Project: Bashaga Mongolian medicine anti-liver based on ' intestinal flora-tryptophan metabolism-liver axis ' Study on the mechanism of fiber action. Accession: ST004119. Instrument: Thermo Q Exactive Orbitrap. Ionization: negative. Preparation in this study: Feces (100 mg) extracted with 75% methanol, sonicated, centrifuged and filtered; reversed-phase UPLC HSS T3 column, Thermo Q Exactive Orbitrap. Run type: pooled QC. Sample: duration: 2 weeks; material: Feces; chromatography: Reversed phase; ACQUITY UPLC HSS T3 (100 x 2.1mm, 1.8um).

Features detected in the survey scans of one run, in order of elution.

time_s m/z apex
537 213.8826 1.5e5
537 220.8725 1.5e5
537 182.9186 1.5e5
537 631.2133 1.4e5
537 138.8889 1.3e5
537 226.9087 1.2e5
537 167.8357 9.5e4
537 162.9128 9.1e4
537 178.8425 8.1e4
537 169.8329 7.9e4
537 116.9314 7.1e4
537 116.9227 5.8e4
537 160.9344 5.2e4
537 151.8886 5.0e4
537 328.0523 5.0e4
537 245.9041 4.9e4
537 698.9098 4.8e4
537 245.9033 4.7e4
540 234.8195 2.9e5
540 153.8675 2.8e5
540 155.8646 2.1e5
540 507.3689 1.2e5
540 447.3116 1.1e5
540 236.8167 1.1e5
540 244.8964 9.3e4
540 235.8198 9.0e4
540 218.8243 8.6e4
540 255.8219 8.2e4
540 145.9299 5.5e4
540 154.8677 4.2e4
542 336.8587 4.2e5
542 338.8589 1.1e5
542 585.4158 8.4e4
542 494.1063 6.9e4
542 334.8635 6.3e4
542 253.7938 4.8e4
542 498.7843 4.2e4
542 609.4722 3.8e4
542 163.0027 3.3e4
542 335.8621 3.2e4
